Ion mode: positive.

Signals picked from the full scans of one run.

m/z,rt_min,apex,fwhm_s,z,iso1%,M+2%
153.962,0.04,3.0e0,3,-,-,-
118.940,0.08,8.1e0,6,-,-,-
139.021,0.08,7.1e0,3,-,-,-
100.510,0.09,4.1e0,4,-,-,-
113.966,0.13,6.2e1,4,-,-,-
304.876,0.14,3.0e0,4,-,-,-
182.979,0.14,1.1e1,5,-,-,-
113.962,0.17,5.2e1,8,-,-,-
149.055,0.18,5.1e0,3,-,-,-
114.075,0.19,9.6e0,5,-,-,-
131.974,0.19,5.6e0,4,-,-,-
107.951,0.19,1.6e1,7,-,-,-
119.046,0.20,3.0e0,6,-,-,-
147.058,0.21,4.1e0,4,-,-,-
453.789,0.22,6.1e0,4,-,-,-
140.970,0.22,6.1e0,4,-,-,-
512.742,0.23,4.1e0,4,-,-,-
126.956,0.24,5.1e0,4,-,-,-
141.004,0.24,3.0e0,4,-,-,-
124.963,0.25,3.4e0,3,-,-,-
107.074,0.25,3.0e0,6,-,-,-
183.976,0.26,4.1e0,3,-,-,-
157.030,0.27,5.7e0,3,-,-,-
219.889,0.27,2.0e0,5,-,-,-
111.029,0.29,1.1e1,4,-,-,-
195.938,0.29,5.0e0,4,-,-,-
114.965,0.30,9.1e0,4,-,-,-
139.965,0.30,1.4e1,3,-,-,-
149.035,0.30,6.1e0,4,-,-,-
171.149,0.32,5.1e0,5,-,-,-
151.964,0.32,3.0e0,3,-,-,-
113.967,0.33,5.4e1,4,-,-,-
163.092,0.33,8.1e0,7,-,-,-
258.898,0.34,1.3e1,5,-,-,-
105.968,0.38,4.1e0,3,-,-,-
146.955,0.40,4.1e0,3,-,-,-
128.951,0.44,4.1e1,13,-,-,-
145.928,0.45,2.4e1,3,-,-,-
149.947,0.45,9.1e0,3,-,-,-
112.956,0.45,8.1e0,4,-,-,-
114.076,0.47,1.2e1,4,-,-,-
163.094,0.47,9.0e0,6,-,-,-
114.974,0.47,1.3e1,3,-,-,-
193.932,0.47,6.1e0,4,-,-,-
124.963,0.47,2.0e0,5,-,-,-
130.968,0.49,4.4e1,8,-,-,-
107.954,0.51,1.7e1,4,-,-,-
262.864,0.51,1.0e1,3,-,-,-
156.974,0.52,7.1e0,5,-,-,-
102.083,0.52,6.4e0,4,-,-,-
107.070,0.52,4.1e0,4,-,-,-
125.965,0.55,3.0e0,4,-,-,-
131.964,0.57,1.0e1,4,-,-,-
179.076,0.57,4.1e0,3,-,-,-
101.039,0.57,4.1e0,8,-,-,-
158.965,0.57,8.3e1,23,-,-,-
130.966,0.57,3.9e1,3,-,-,-
143.962,0.58,2.7e1,4,-,-,-
113.964,0.60,5.2e1,20,-,-,-
159.971,0.60,8.1e0,8,-,-,-
135.949,0.62,1.6e1,4,-,-,-
102.951,0.62,3.0e0,4,-,-,-
118.940,0.63,1.4e1,4,-,-,-
139.966,0.63,1.1e1,3,-,-,-
113.962,0.64,3.7e1,5,-,-,-
130.970,0.64,3.5e1,3,-,-,-
117.937,0.64,2.4e1,4,-,-,-
128.945,0.65,2.8e1,4,-,-,-
243.885,0.65,3.0e0,4,-,-,-
146.167,0.67,5.6e1,7,-,-,-
129.144,0.68,2.1e1,3,-,-,-
557.857,0.70,9.4e1,3,-,-,-
296.945,0.70,8.6e1,3,-,-,-
757.822,0.70,6.0e1,3,-,-,-
116.987,0.70,3.8e1,4,-,-,-
796.798,0.70,1.9e1,3,-,-,-
610.883,0.71,1.1e2,3,-,-,-
614.874,0.71,1.1e2,3,-,-,-
754.868,0.71,8.7e1,3,-,-,-
584.887,0.71,8.6e1,3,-,-,-
869.825,0.71,8.6e1,4,-,-,-
481.855,0.71,8.3e1,4,-,-,-
450.900,0.71,8.0e1,3,-,-,-
785.818,0.71,7.8e1,3,-,-,-
442.880,0.71,7.7e1,3,-,-,-
241.995,0.71,6.8e1,4,-,-,-
758.812,0.71,5.8e1,3,-,-,-
451.904,0.71,5.7e1,3,-,-,-
110.263,0.71,4.9e1,2,-,-,-
816.796,0.71,3.6e1,4,-,-,-
153.036,0.71,3.2e1,3,-,-,-
982.815,0.71,2.1e1,4,-,-,-
528.880,0.72,7.6e1,3,-,-,-
133.003,0.72,5.4e1,5,-,-,-
985.791,0.72,3.9e1,3,-,-,-
914.764,0.72,1.7e1,4,-,-,-
100.025,0.73,8.9e1,5,-,-,-
756.845,0.73,8.6e1,3,-,-,-
256.947,0.73,7.2e1,3,-,-,-
117.949,0.73,5.6e1,3,-,-,-
243.021,0.74,7.4e1,3,-,-,-
443.876,0.74,7.3e1,3,-,-,-
105.003,0.74,6.9e1,5,-,-,-
586.724,0.79,8.3e1,3,-,-,-
155.044,0.83,6.0e1,4,-,-,-
305.135,0.85,8.4e1,5,-,-,-
134.050,0.85,6.6e1,8,-,-,-
177.062,0.86,7.1e1,3,-,-,-
159.059,0.89,6.4e1,4,-,-,-
513.122,0.89,4.7e1,2,-,-,-
264.026,0.92,5.5e1,6,-,-,-
189.045,0.92,4.8e1,4,-,-,-
514.123,0.93,1.0e2,3,-,-,-
307.081,0.93,1.0e2,2,-,-,-
1189.433,0.93,6.2e1,3,-,-,-
143.039,0.94,2.5e1,5,-,-,-
843.151,0.95,1.0e2,4,-,-,-
265.019,0.95,6.2e1,4,-,-,-
462.190,0.95,5.5e1,3,-,-,-
744.100,0.95,3.9e1,4,-,-,-
386.035,0.96,2.5e1,3,-,-,-
314.976,0.96,2.6e1,4,-,-,-
157.013,0.97,5.0e1,6,-,-,-
537.074,0.97,3.1e1,4,-,-,-
280.948,0.99,7.6e1,3,-,-,-
591.109,0.99,2.8e1,3,-,-,-
244.990,1.00,5.8e1,4,-,-,-
174.882,1.01,2.6e1,5,-,-,-
518.987,1.01,2.8e1,4,-,-,-
433.020,1.01,2.0e1,5,-,-,-
463.053,1.02,3.6e1,5,-,-,-
836.084,1.02,1.1e1,4,-,-,-
123.046,1.04,4.0e1,9,-,-,-
145.052,1.04,1.3e1,6,-,-,-
776.052,1.04,9.1e0,5,-,-,-
629.943,1.06,1.1e1,5,-,-,-
127.034,1.08,2.1e1,5,-,-,-
141.958,1.09,1.8e1,3,-,-,-
306.012,1.11,1.2e1,5,-,-,-
113.957,1.12,1.0e1,4,-,-,-
147.079,1.12,5.6e1,10,-,-,-
134.047,1.12,2.0e1,6,-,-,-
169.013,1.12,1.6e1,5,-,-,-
264.018,1.13,3.2e1,3,-,-,-
116.069,1.14,1.1e1,6,-,-,-
104.068,1.14,1.0e1,4,-,-,-
131.061,1.15,5.1e0,5,-,-,-
105.109,1.16,1.4e1,8,-,-,-
120.068,1.16,1.4e1,4,-,-,-
174.892,1.16,1.3e1,4,-,-,-
279.052,1.16,7.1e0,5,-,-,-
102.048,1.17,1.2e1,7,-,-,-
516.985,1.18,1.9e1,3,-,-,-
138.996,1.22,2.3e1,6,-,-,-
158.961,1.23,1.3e1,4,-,-,-
114.075,1.23,6.6e0,4,-,-,-
298.089,1.24,5.1e0,3,-,-,-
383.068,1.26,3.1e1,7,-,-,-
123.045,1.27,2.1e1,2,-,-,-
145.051,1.27,1.2e1,8,-,-,-
514.117,1.29,4.0e1,4,-,-,-
408.011,1.29,1.0e1,4,-,-,-
141.963,1.30,2.4e1,3,-,-,-
152.060,1.31,5.7e1,3,-,-,-
386.028,1.32,3.8e1,4,-,-,-
115.041,1.32,2.6e1,8,-,-,-
163.091,1.32,8.1e0,3,-,-,-
161.096,1.33,1.1e2,3,-,-,-
261.057,1.33,1.0e2,6,-,-,-
113.033,1.33,1.3e1,3,-,-,-
157.013,1.34,4.6e1,3,-,-,-
139.009,1.35,6.5e1,6,-,-,-
148.064,1.35,3.9e1,6,-,-,-
189.040,1.35,3.1e1,8,-,-,-
115.036,1.35,1.7e1,5,-,-,-
440.035,1.35,1.3e1,5,-,-,-
102.056,1.36,1.2e1,6,-,-,-
128.023,1.36,5.1e0,5,-,-,-
141.959,1.37,2.7e1,6,-,-,-
207.055,1.37,5.1e0,4,-,-,-
592.996,1.37,4.1e0,5,-,-,-
185.013,1.38,7.7e1,6,-,-,-
193.921,1.39,5.1e0,5,-,-,-
184.067,1.40,8.7e0,4,-,-,-
113.025,1.41,1.9e1,3,-,-,-
113.965,1.41,1.5e1,2,-,-,-
114.066,1.41,9.0e0,4,-,-,-
133.032,1.42,9.3e1,5,-,-,-
102.048,1.42,8.1e0,5,-,-,-
110.009,1.42,5.3e0,4,-,-,-
294.051,1.42,4.1e0,5,-,-,-
134.040,1.43,1.6e1,11,-,-,-
277.032,1.44,4.4e1,5,-,-,-
123.002,1.45,7.1e0,4,-,-,-
105.113,1.45,5.1e0,5,-,-,-
125.020,1.45,3.1e1,2,-,-,-
102.084,1.45,6.1e0,4,-,-,-
201.955,1.46,1.9e1,4,-,-,-
347.963,1.47,1.7e1,5,-,-,-
544.087,1.47,1.5e1,4,-,-,-
